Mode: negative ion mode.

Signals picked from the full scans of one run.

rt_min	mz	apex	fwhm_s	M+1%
3.41	956.138	1.6e1	3	-
3.41	195.034	1.6e1	2	-
3.42	345.909	3.8e1	3	-
3.42	720.990	2.6e1	3	-
3.42	1367.108	1.9e1	3	-
3.42	499.970	1.9e1	4	-
3.42	1162.300	9.5e0	5	-
3.43	547.961	2.8e1	5	-
3.43	517.006	2.5e1	3	-
3.43	461.031	2.4e1	5	-
3.43	598.947	1.4e1	4	-
3.43	800.037	4.1e1	3	-
3.43	1161.260	3.2e1	2	-
3.43	116.928	2.7e1	27	-
3.45	538.191	2.6e1	3	-
3.45	164.043	1.4e1	2	-
3.45	470.005	1.3e1	2	-
3.48	145.935	5.5e0	4	-
3.48	277.070	2.8e1	3	-
3.48	218.861	6.1e0	6	-
3.49	438.059	6.0e0	3	-
3.51	267.084	2.3e1	3	-
3.52	1056.857	3.0e0	4	-
3.53	636.156	4.4e1	3	-
3.53	486.984	2.5e1	2	-
3.53	134.987	1.3e1	7	-
3.54	1216.912	9.1e0	4	-
3.54	611.143	9.1e0	5	-
3.54	530.035	2.3e1	4	-
3.54	785.162	9.1e0	3	-
3.54	532.039	7.1e0	3	-
3.55	680.215	4.1e1	4	35
3.55	135.045	2.6e1	7	-
3.55	265.069	1.4e1	4	-
3.56	547.158	1.0e1	4	-
3.57	205.050	8.1e0	5	-
3.59	178.977	7.7e0	3	-
3.60	152.901	1.0e1	8	-
3.61	901.267	9.1e0	3	-
3.61	229.014	8.7e0	7	-
3.62	151.036	1.4e1	6	-
3.63	270.855	4.1e0	7	-
3.64	178.974	5.1e0	5	-
3.65	102.947	1.8e1	6	-
3.65	449.046	1.7e1	5	-
3.66	209.042	4.2e1	3	-
3.66	473.111	2.1e1	5	-
3.66	753.230	1.4e1	4	-
3.68	784.138	2.4e1	8	-
3.68	151.038	7.7e0	5	-
3.68	112.984	7.1e0	15	-
3.68	456.101	7.0e0	8	-
3.68	1537.058	6.1e0	5	-
3.69	530.037	2.6e1	2	-
3.69	205.050	1.4e1	5	-
3.69	162.981	1.1e1	16	-
3.69	134.990	9.3e0	3	-
3.70	451.042	1.6e1	9	-
3.70	145.924	7.1e0	4	-
3.70	513.076	6.1e0	6	-
3.70	338.115	1.6e1	4	-
3.70	607.013	1.0e1	2	-
3.72	118.991	3.0e0	4	-
3.74	555.040	3.4e1	4	-
3.74	502.123	2.9e1	3	-
3.74	342.142	1.2e1	3	-
3.75	802.201	4.9e1	3	-
3.75	775.181	2.7e1	3	-
3.75	505.170	2.1e1	2	-
3.75	473.102	1.8e1	2	-
3.75	183.012	1.8e1	8	-
3.75	733.251	9.0e0	4	-
3.75	904.149	6.1e0	4	-
3.75	841.127	2.7e1	4	-
3.75	325.103	1.9e1	3	-
3.75	783.192	8.7e0	8	-
3.75	735.216	3.0e0	5	-
3.76	492.102	4.2e1	9	-
3.76	359.008	3.8e1	3	-
3.76	784.138	2.5e1	8	-
3.76	358.026	1.6e1	5	-
3.76	503.933	1.4e1	4	-
3.76	103.919	1.0e1	8	-
3.76	511.123	6.1e0	4	-
3.76	612.144	6.1e0	5	-
3.77	771.214	7.2e0	3	-
3.78	1153.288	2.4e1	9	-
3.81	251.094	8.1e0	2	-
3.82	553.174	2.5e1	5	-
3.82	578.106	1.7e1	5	-
3.82	857.296	1.4e1	5	-
3.82	178.976	6.1e0	4	-
3.83	807.207	3.9e1	5	-
3.83	305.967	2.8e1	4	-
3.83	443.053	2.1e1	3	-
3.84	827.139	4.4e1	3	-
3.84	733.264	2.7e1	4	-
3.84	113.023	2.6e1	4	-
3.84	820.157	2.3e1	4	-
3.84	520.005	2.1e1	4	-
3.84	455.084	2.0e1	4	-
3.84	938.226	1.3e1	3	-
3.84	1184.301	1.0e1	4	-
3.84	307.077	1.0e1	3	-
3.85	225.061	4.1e1	2	-
3.85	277.071	3.6e1	4	-
3.85	178.056	2.1e1	3	-
3.85	368.108	8.1e0	3	-
3.86	907.207	8.4e0	3	-
3.86	529.029	3.5e1	4	-
3.86	439.025	3.4e1	2	-
3.86	784.123	2.1e1	3	-
3.86	358.018	1.9e1	3	-
3.87	594.158	2.6e1	3	-
3.88	137.010	4.9e1	7	-
3.88	414.023	1.7e1	3	-
3.89	521.169	4.9e1	4	-
3.89	567.040	1.2e1	3	-
3.90	941.246	1.3e1	3	-
3.91	609.137	4.7e1	3	-
3.92	152.895	2.8e1	3	-
3.92	880.168	2.5e1	3	-
3.92	627.949	2.0e1	4	-
3.92	886.147	9.1e0	4	-
3.93	476.043	4.9e1	3	-
3.93	661.110	3.3e1	3	-
3.93	527.045	3.0e1	4	-
3.93	944.155	2.9e1	4	-
3.93	652.126	2.7e1	3	-
3.93	515.015	2.2e1	3	-
3.93	336.993	1.6e1	4	-
3.93	928.155	1.5e1	3	-
3.93	134.984	8.1e0	6	-
3.94	1029.245	4.6e1	4	-
3.94	891.167	2.9e1	3	-
3.94	115.922	9.1e0	8	-
3.96	195.064	3.7e1	3	-
3.97	916.081	3.3e1	4	46
3.97	579.977	1.1e1	3	-
3.97	388.122	1.9e1	4	-
3.97	600.955	1.7e1	6	-
3.98	509.981	4.8e1	2	-
3.98	809.179	2.6e1	2	-
3.98	456.022	1.3e1	3	-
3.99	531.032	3.6e1	3	-
3.99	708.078	1.1e1	3	-
4.00	683.236	4.1e1	4	-
4.00	727.235	3.8e1	4	-
4.00	428.003	1.9e1	5	-
4.00	121.026	1.7e1	3	-
4.01	533.037	2.8e1	5	-
4.01	739.192	2.5e1	5	-
4.02	161.043	4.1e1	3	-
4.02	423.159	2.8e1	3	-
4.02	627.152	2.6e1	5	58
4.02	721.076	1.3e1	2	-
4.02	737.177	1.3e1	4	-
4.02	725.163	1.0e1	5	-
4.02	113.023	1.0e1	4	-
4.03	492.095	4.3e1	8	-
4.03	552.152	2.7e1	6	-
4.03	830.285	8.1e0	5	-
4.03	901.188	5.1e0	5	-
4.03	650.099	3.9e1	4	-
4.03	223.130	3.5e1	4	-
4.03	534.076	1.3e1	4	-
4.03	993.369	9.9e0	3	-
4.04	195.064	4.8e1	2	-
4.04	991.352	4.6e1	3	-
4.04	973.350	2.7e1	3	-
4.04	827.296	2.2e1	3	-
4.05	976.361	3.7e1	4	-
4.05	769.197	1.7e1	3	-
4.05	229.022	5.1e0	4	-
4.06	879.319	3.1e1	5	-
4.07	103.920	1.1e1	5	-
4.08	162.982	1.1e1	4	-
4.08	432.181	9.3e0	3	-
4.08	481.062	2.9e1	4	-
4.08	490.136	1.7e1	2	-
4.09	178.976	9.1e0	4	-
4.09	118.992	8.1e0	4	-
4.09	749.215	6.1e0	6	-
4.10	747.247	2.8e1	3	-
4.10	146.935	1.2e1	4	-
4.11	1274.339	1.3e1	3	-
4.12	607.120	1.1e1	4	-
4.13	521.194	2.0e1	4	-
4.13	115.917	1.1e1	4	-
4.13	537.195	4.5e0	3	-
4.14	667.185	3.5e1	4	-
4.14	830.309	5.1e0	4	-
4.14	433.189	2.3e1	4	-
4.14	568.638	1.5e1	4	-
4.14	681.136	7.1e0	5	-
4.15	573.082	4.2e1	3	-
4.15	1373.316	3.2e1	3	-
4.15	683.621	2.3e1	3	-
4.15	465.108	1.8e1	3	-
4.15	722.034	5.1e0	5	-
4.16	1365.318	1.2e1	5	-
4.16	547.136	1.2e1	6	-
4.16	574.106	7.1e0	5	-
4.17	572.589	4.5e1	4	-
4.17	576.635	3.0e1	3	-
4.17	989.257	2.9e1	5	-
4.17	1357.310	2.5e1	2	-
4.17	585.188	1.1e1	3	-
4.18	1390.350	9.1e0	4	-
4.19	116.925	2.7e1	4	-
4.19	703.014	4.9e1	3	-
4.19	551.179	4.6e1	4	-
4.19	121.027	1.7e1	4	-
4.20	165.054	3.8e1	4	-
4.20	1372.332	3.7e1	4	-
4.20	339.034	2.9e1	4	-
4.20	424.982	2.6e1	3	-
4.20	151.037	2.5e1	3	-
4.20	164.008	2.4e1	3	-
4.20	115.923	7.4e0	6	-
4.20	146.936	6.1e0	5	-
4.21	513.199	3.7e1	5	-
4.21	193.014	1.8e1	3	-
4.21	358.032	1.6e1	3	-
4.23	663.666	2.1e1	3	-
4.25	401.175	3.8e1	5	-
4.25	662.197	4.0e1	6	-
4.26	647.054	3.3e1	2	-
4.26	694.056	1.8e1	4	-
4.26	112.983	6.3e0	3	-
4.27	265.069	6.3e0	6	-
4.28	969.187	3.3e1	2	-
4.29	101.024	4.9e1	4	-
4.29	161.043	4.8e1	3	-
4.29	667.191	4.1e1	3	-
4.29	113.022	3.6e1	3	-
4.29	323.081	2.0e1	4	-
4.29	460.139	1.2e1	5	-
4.29	431.176	1.2e1	2	-
4.30	725.183	1.7e1	4	-
4.30	115.920	1.1e1	5	-
4.30	602.147	2.4e1	3	-
4.30	103.920	5.3e0	4	-
4.31	576.136	1.8e1	4	-
4.31	100.934	4.1e0	6	-
4.32	536.195	1.9e1	4	-
4.32	684.111	1.9e1	4	-
4.32	1342.335	1.6e1	4	-
4.32	174.879	8.1e0	6	-
4.34	519.175	1.1e1	4	-
4.34	477.046	8.1e0	5	-
4.34	567.121	8.1e0	5	-
4.34	757.180	6.1e0	7	-
4.35	102.947	2.0e1	12	-
4.35	997.241	5.1e0	5	-
4.35	513.194	5.1e0	5	-
4.36	717.264	7.1e0	4	-
4.36	132.865	4.1e0	3	-
4.37	944.345	3.0e1	5	-
4.37	229.012	8.7e0	10	-
4.38	807.157	2.0e1	4	-
4.38	829.306	1.1e1	4	-
4.38	122.889	3.0e0	5	-
4.39	494.072	2.3e1	5	-
4.39	432.202	7.1e0	3	-
4.39	101.026	5.9e0	4	-
4.40	813.296	2.1e1	4	44
4.41	519.170	7.1e0	5	-
4.41	548.169	5.1e0	6	-
4.41	523.214	1.8e1	4	-
4.41	649.145	9.1e0	6	-
4.42	206.976	1.7e1	5	-
4.42	568.144	1.6e1	3	-
4.42	134.987	1.2e1	6	-
4.42	577.136	7.4e0	4	-
4.43	777.264	4.0e1	7	-
4.44	469.791	8.1e0	4	-
4.45	359.155	2.7e1	3	-
4.45	115.924	1.2e1	9	-
4.45	657.171	4.1e0	2	-
4.46	223.059	1.7e1	6	-
4.46	715.220	8.1e0	4	-
4.46	492.115	8.1e0	4	-
4.46	114.940	4.1e0	3	-
4.47	146.936	1.2e1	4	-
4.47	183.011	1.8e1	13	-
4.48	973.349	8.3e0	5	-
4.48	1359.376	6.1e0	4	-
4.51	550.989	3.7e1	4	-
4.51	345.898	1.5e1	3	-
4.52	195.972	3.3e1	5	-
4.52	332.010	3.0e1	4	-
4.52	529.963	2.5e1	5	-
4.52	463.047	2.3e1	3	-
4.52	284.992	1.9e1	3	-
4.52	152.893	2.6e1	5	-
4.52	154.051	2.1e1	2	-
4.52	475.032	1.5e1	3	-
4.52	1018.043	1.2e1	3	-
4.52	536.994	1.1e1	5	-
4.52	115.916	8.7e0	5	-
4.52	611.141	6.5e0	3	-
4.53	525.043	4.8e1	3	-
4.53	511.058	3.2e1	6	-
4.53	1026.280	2.8e1	4	-
4.53	534.968	1.3e1	4	-
4.53	598.986	8.1e0	3	-
4.56	473.151	2.8e1	4	-
4.57	501.145	3.0e1	3	-
4.57	838.491	2.2e1	3	-
4.58	392.585	1.1e1	2	-
4.59	697.191	3.0e1	4	-
4.60	723.208	3.4e1	4	-
4.61	117.926	9.1e0	7	-
4.62	679.074	2.8e1	4	-
4.62	675.106	2.5e1	4	-
4.62	102.951	1.7e1	3	-
4.62	813.282	7.1e0	4	-
4.62	911.269	5.1e0	5	-
4.63	665.139	3.0e1	3	-
4.63	145.927	5.1e0	5	-
4.63	795.232	4.5e1	5	-
4.63	656.185	1.1e1	6	-
4.64	803.236	2.6e1	2	-
4.64	976.354	2.2e1	5	-
4.65	633.266	3.6e1	4	-
4.65	206.972	1.2e1	5	-
4.66	102.947	2.2e1	5	-
4.66	164.069	5.1e0	3	-
4.67	427.195	3.0e1	3	-
4.67	153.091	9.1e0	2	-
4.69	1289.281	7.1e0	5	-
4.69	518.087	6.7e0	4	-
4.69	609.157	9.1e0	4	-
4.70	419.131	3.0e1	4	-
4.70	803.250	3.0e1	5	-
4.70	146.937	1.1e1	9	-
4.70	798.290	6.1e0	5	-
4.70	843.273	4.2e0	4	-
4.71	718.268	2.2e1	4	-
4.72	637.166	1.1e1	4	-
4.73	183.013	1.4e1	2	-
4.73	174.886	5.1e0	6	-
4.74	101.024	2.0e1	5	-
4.74	513.949	9.1e0	3	-
4.74	877.146	4.9e0	3	-
4.74	753.233	2.8e1	3	-
4.74	405.172	1.6e1	4	-
4.74	570.935	1.1e1	3	-
4.75	492.105	1.0e1	4	-
4.75	113.023	8.1e0	4	-
4.76	207.011	2.9e1	5	-
4.76	555.220	2.4e1	4	-
4.76	651.187	1.3e1	5	-
4.77	474.140	4.5e1	4	-
4.77	1075.340	4.1e0	4	-
4.77	128.926	3.0e0	5	-
4.78	134.987	1.2e1	4	-
4.78	112.984	5.1e0	6	-
4.79	371.111	2.5e1	4	-
4.79	867.297	6.1e0	6	-
4.79	385.143	4.2e1	5	-
4.79	102.948	2.0e1	6	-
4.80	604.049	4.6e1	4	-
4.80	585.188	2.8e1	8	-
4.80	605.042	1.8e1	4	-
4.80	820.296	1.4e1	6	-
4.81	225.112	4.4e1	3	-
4.81	195.061	3.0e1	9	-
4.81	183.011	1.7e1	6	-
4.81	949.269	5.1e0	5	-
4.82	125.878	6.7e0	5	-
4.82	160.899	6.1e0	4	-
4.84	1375.331	3.9e1	7	-
4.84	584.141	2.0e1	4	-
4.85	146.945	1.3e1	2	-
4.86	981.314	3.2e1	3	38
4.86	477.066	2.9e1	4	-
4.88	832.976	1.5e1	5	-
4.89	650.179	3.7e1	5	-
4.89	740.050	3.3e1	5	-
4.89	780.048	2.6e1	5	-
4.89	392.979	1.2e1	3	-
4.90	807.008	2.3e1	2	-
4.90	504.148	2.2e1	5	-
4.90	1095.111	1.8e1	4	-
4.90	148.013	1.3e1	5	-
4.90	1410.197	3.2e1	3	-
4.90	747.187	3.0e1	3	-
4.90	167.058	1.7e1	5	-
4.90	1090.110	1.1e1	3	-
4.91	742.053	3.9e1	4	-
4.91	1043.162	3.8e1	4	-
4.91	151.039	3.7e1	4	-
4.91	226.070	2.9e1	4	-
4.91	549.118	2.8e1	7	-
4.91	693.121	2.8e1	3	-
4.91	1808.206	2.5e1	4	-
4.91	1409.193	2.1e1	6	-
4.91	241.043	1.8e1	4	-
